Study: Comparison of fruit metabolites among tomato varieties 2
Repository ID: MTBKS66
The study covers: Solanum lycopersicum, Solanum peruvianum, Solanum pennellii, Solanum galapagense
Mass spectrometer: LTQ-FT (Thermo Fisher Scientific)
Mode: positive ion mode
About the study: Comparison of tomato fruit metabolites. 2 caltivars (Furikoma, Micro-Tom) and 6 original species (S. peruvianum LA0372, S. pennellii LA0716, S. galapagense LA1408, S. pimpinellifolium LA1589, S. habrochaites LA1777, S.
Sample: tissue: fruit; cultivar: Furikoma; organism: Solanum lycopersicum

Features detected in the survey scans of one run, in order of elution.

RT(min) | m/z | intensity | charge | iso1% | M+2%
10.27 | 380.032 | 9.2e4 | - | - | -
10.33 | 379.038 | 4.5e4 | 1 | 8 | -
10.36 | 235.180 | 2.0e5 | 1 | 1 | -
10.39 | 609.270 | 6.6e4 | 1 | 37 | -
10.45 | 235.181 | 1.8e5 | 1 | 2 | -
10.54 | 235.180 | 1.9e5 | - | - | -
10.63 | 377.042 | 4.0e4 | - | - | -
10.70 | 235.180 | 1.9e5 | - | - | -
10.81 | 171.076 | 8.3e4 | 1 | 7 | -
10.84 | 259.093 | 1.2e5 | - | - | -
10.87 | 259.092 | 1.2e5 | - | - | -
11.11 | 235.180 | 2.0e5 | 1 | 13 | -
11.11 | 379.038 | 4.4e4 | - | - | -
11.14 | 307.083 | 1.5e5 | 2 | 21 | -
11.22 | 380.032 | 8.8e4 | - | - | -
11.44 | 379.038 | 4.3e4 | - | - | -
11.50 | 235.180 | 2.1e5 | - | - | -
11.50 | 380.032 | 8.8e4 | - | - | -
11.72 | 286.103 | 3.7e5 | 1 | 9 | -
11.72 | 245.077 | 3.3e5 | 1 | 8 | -
11.72 | 489.146 | 1.7e5 | - | - | -
11.75 | 245.077 | 2.7e5 | 1 | 10 | -
11.85 | 173.128 | 2.0e5 | 1 | 9 | -
11.88 | 380.300 | 4.5e4 | - | - | -
11.94 | 235.181 | 1.7e5 | - | - | -
12.00 | 182.081 | 6.7e4 | - | - | -
12.06 | 182.081 | 1.6e5 | - | - | -
12.06 | 223.108 | 1.5e5 | - | - | -
12.14 | 235.180 | 2.1e5 | - | - | -
12.16 | 268.103 | 3.0e6 | 1 | 10 | -
12.16 | 339.155 | 6.3e4 | - | - | -
12.16 | 269.101 | 5.2e4 | - | - | -
12.19 | 173.128 | 8.5e4 | - | - | -
12.24 | 173.128 | 2.6e5 | 1 | 8 | -
12.24 | 380.300 | 4.3e4 | - | - | -
12.36 | 380.032 | 9.1e4 | - | - | -
12.39 | 235.180 | 2.1e5 | 1 | 14 | -
12.45 | 284.099 | 1.2e6 | 1 | 10 | -
12.56 | 379.038 | 4.7e4 | - | - | -
12.66 | 235.180 | 2.3e5 | - | - | -
12.70 | 380.032 | 9.0e4 | - | - | -
12.80 | 609.271 | 7.3e4 | 1 | 37 | -
12.90 | 538.127 | 8.7e4 | - | - | -
12.96 | 235.180 | 2.4e5 | 1 | 11 | -
13.44 | 235.180 | 2.5e5 | 1 | 13 | -
13.57 | 177.102 | 8.9e4 | - | - | -
13.57 | 218.129 | 6.9e4 | - | - | -
13.63 | 378.035 | 3.2e5 | - | - | -
13.73 | 235.181 | 2.4e5 | 1 | 16 | -
13.73 | 380.148 | 4.7e4 | - | - | -
13.92 | 811.416 | 1.1e5 | - | - | -
13.99 | 235.181 | 2.1e5 | - | - | -
14.21 | 208.116 | 6.0e4 | - | - | -
14.24 | 166.086 | 3.9e5 | 1 | 12 | -
14.24 | 609.256 | 4.9e4 | - | - | -
14.27 | 207.113 | 9.8e5 | 1 | 12 | -
14.27 | 166.086 | 4.3e5 | 1 | 10 | -
14.27 | 810.915 | 2.2e5 | - | - | -
14.27 | 207.114 | 1.4e5 | - | - | -
14.27 | 414.284 | 4.8e4 | - | - | -
14.38 | 359.103 | 4.8e4 | - | - | -
14.41 | 379.039 | 3.8e4 | - | - | -
14.80 | 379.039 | 4.5e4 | - | - | -
14.83 | 609.290 | 5.0e4 | - | - | -
14.93 | 810.413 | 2.5e5 | - | - | -
15.02 | 291.107 | 7.3e4 | - | - | -
15.35 | 235.180 | 2.8e5 | - | - | -
15.42 | 394.164 | 4.3e4 | - | - | -
15.51 | 236.184 | 4.2e4 | - | - | -
15.71 | 235.180 | 3.0e5 | 1 | 15 | -
15.87 | 905.254 | 6.5e4 | - | - | -
16.07 | 379.038 | 5.6e4 | 1 | 8 | -
16.07 | 236.184 | 4.4e4 | - | - | -
16.42 | 205.097 | 7.6e5 | 1 | 13 | -
16.42 | 246.123 | 3.5e5 | - | - | -
16.48 | 649.296 | 1.2e5 | - | - | -
16.51 | 445.206 | 1.3e5 | - | - | -
16.51 | 205.098 | 1.3e5 | - | - | -
16.61 | 142.097 | 4.9e4 | - | - | -
16.61 | 236.184 | 4.2e4 | - | - | -
16.71 | 235.181 | 2.9e5 | - | - | -
16.77 | 235.180 | 3.1e5 | - | - | -
16.77 | 380.032 | 1.1e5 | - | - | -
16.84 | 142.097 | 4.2e4 | - | - | -
17.01 | 235.181 | 2.9e5 | - | - | -
17.08 | 597.181 | 4.6e4 | - | - | -
17.15 | 235.180 | 2.9e5 | 1 | 16 | -
17.25 | 343.102 | 5.6e4 | 1 | 12 | -
17.35 | 235.180 | 3.1e5 | 1 | 14 | -
17.38 | 142.097 | 4.0e4 | - | - | -
17.48 | 202.134 | 5.1e4 | - | - | -
17.50 | 344.134 | 7.3e4 | - | - | -
17.53 | 235.180 | 3.1e5 | 1 | 16 | -
17.66 | 355.102 | 1.0e5 | 1 | 14 | -
17.73 | 235.180 | 3.2e5 | - | - | -
17.73 | 142.097 | 4.4e4 | - | - | -
17.89 | 355.102 | 7.5e4 | - | - | -
17.89 | 142.097 | 4.8e4 | - | - | -
17.92 | 236.184 | 4.8e4 | - | - | -
17.98 | 142.098 | 3.9e4 | - | - | -
18.02 | 235.180 | 3.3e5 | - | - | -
18.05 | 810.398 | 3.9e4 | - | - | -
18.35 | 235.180 | 3.4e5 | - | - | -
18.35 | 142.097 | 5.1e4 | - | - | -
18.48 | 142.097 | 5.1e4 | - | - | -
18.51 | 380.032 | 1.2e5 | - | - | -
18.51 | 623.806 | 1.1e5 | - | - | -
18.51 | 790.457 | 8.7e4 | - | - | -
18.55 | 236.184 | 5.1e4 | - | - | -
18.65 | 609.271 | 7.1e4 | - | - | -
18.65 | 379.038 | 6.1e4 | - | - | -
18.65 | 387.201 | 6.1e4 | - | - | -
18.65 | 236.184 | 5.1e4 | - | - | -
18.68 | 235.180 | 3.4e5 | 1 | 10 | -
18.78 | 380.032 | 1.2e5 | 1 | 16 | -
18.78 | 142.097 | 4.7e4 | - | - | -
18.91 | 376.038 | 3.9e5 | 1 | 17 | 98
19.04 | 743.174 | 9.4e4 | - | - | -
19.04 | 743.218 | 6.8e4 | - | - | -
19.07 | 743.202 | 1.3e6 | 1 | 34 | 8
19.11 | 810.398 | 3.8e4 | - | - | -
19.14 | 235.180 | 3.4e5 | 1 | 15 | -
19.17 | 376.038 | 3.8e5 | - | - | -
19.17 | 609.270 | 7.3e4 | - | - | -
19.17 | 716.833 | 6.0e4 | 2 | 77 | -
19.24 | 540.946 | 4.6e4 | - | - | -
19.28 | 380.032 | 1.2e5 | 1 | 16 | 12
19.31 | 634.799 | 4.7e4 | - | - | -
19.31 | 812.442 | 4.0e4 | - | - | -
19.34 | 377.041 | 5.6e4 | - | - | -
19.37 | 644.812 | 1.1e5 | 2 | 66 | -
19.37 | 832.469 | 8.3e4 | - | - | -
19.44 | 377.042 | 5.8e4 | - | - | -
19.47 | 235.181 | 3.7e5 | - | - | -
19.53 | 635.809 | 1.3e6 | 2 | 64 | -
19.53 | 814.462 | 1.3e6 | 1 | 43 | 11
19.53 | 1270.618 | 7.4e5 | 1 | 97 | 21
19.53 | 1271.124 | 5.1e5 | 2 | 143 | -
19.53 | 609.287 | 2.6e5 | 1 | 33 | -
19.53 | 457.158 | 1.6e5 | - | - | -
19.53 | 644.323 | 1.6e5 | 2 | 60 | -
19.53 | 554.783 | 1.6e5 | 2 | 48 | -
19.53 | 652.410 | 1.4e5 | 1 | 30 | -
19.53 | 810.427 | 1.3e5 | - | - | -
19.53 | 142.098 | 7.0e4 | - | - | -
19.53 | 636.322 | 4.7e4 | - | - | -
19.56 | 814.481 | 4.0e4 | - | - | -
19.56 | 436.857 | 3.9e4 | - | - | -
19.63 | 142.098 | 6.7e4 | - | - | -
19.66 | 376.038 | 3.8e5 | - | - | -
19.73 | 379.039 | 5.6e4 | 1 | 9 | -
19.76 | 377.041 | 5.5e4 | - | - | -
19.80 | 534.783 | 2.1e5 | 2 | 59 | -
19.80 | 543.296 | 1.9e5 | - | - | -
19.80 | 612.411 | 1.3e5 | - | - | -
19.80 | 1068.559 | 6.7e4 | - | - | -
19.80 | 727.208 | 5.8e4 | - | - | -
19.80 | 142.098 | 5.3e4 | - | - | -
19.80 | 534.775 | 4.5e4 | - | - | -
19.80 | 594.400 | 3.9e4 | - | - | -
19.86 | 473.202 | 1.1e5 | - | - | -
19.86 | 236.185 | 4.5e4 | - | - | -
19.86 | 490.228 | 4.1e4 | - | - | -
19.93 | 376.039 | 3.6e5 | - | - | -
19.93 | 554.780 | 2.8e5 | 2 | 52 | -
19.93 | 652.406 | 2.3e5 | - | - | -
19.93 | 1108.555 | 1.7e5 | 1 | 56 | -
19.93 | 563.796 | 4.0e4 | - | - | -
19.97 | 235.180 | 3.5e5 | 1 | 15 | -
19.97 | 599.197 | 9.4e4 | - | - | -
20.00 | 534.277 | 7.8e4 | - | - | -
20.00 | 611.398 | 4.5e4 | - | - | -
20.03 | 377.041 | 5.3e4 | - | - | -
20.13 | 611.160 | 8.0e5 | 1 | 28 | 4
20.13 | 235.180 | 3.2e5 | - | - | -
20.13 | 525.778 | 7.2e4 | - | - | -
20.13 | 1050.549 | 6.4e4 | 1 | 45 | -
20.13 | 142.097 | 5.8e4 | - | - | -
20.13 | 594.400 | 5.5e4 | - | - | -
20.19 | 533.259 | 4.4e4 | - | - | -
20.29 | 379.038 | 6.1e4 | - | - | -
20.29 | 236.184 | 4.8e4 | - | - | -
20.29 | 810.398 | 4.0e4 | - | - | -
20.42 | 473.201 | 1.5e5 | - | - | -
20.46 | 235.180 | 3.3e5 | - | - | -
20.52 | 142.097 | 5.5e4 | - | - | -
20.66 | 1108.552 | 9.4e4 | 1 | 54 | -
20.66 | 652.405 | 8.2e4 | - | - | -
20.66 | 554.780 | 8.2e4 | 2 | 60 | -
20.75 | 142.097 | 5.8e4 | - | - | -
20.86 | 235.181 | 3.0e5 | - | - | -
21.05 | 841.349 | 2.0e5 | 1 | 42 | 10
21.05 | 236.184 | 5.5e4 | - | - | -
21.11 | 142.097 | 5.7e4 | - | - | -
21.14 | 235.181 | 3.1e5 | - | - | -
21.24 | 235.180 | 3.4e5 | - | - | -
21.27 | 540.612 | 6.6e4 | - | - | -
21.37 | 142.098 | 5.4e4 | - | - | -
21.44 | 235.181 | 3.1e5 | 1 | 15 | -
21.57 | 665.281 | 5.0e4 | - | - | -
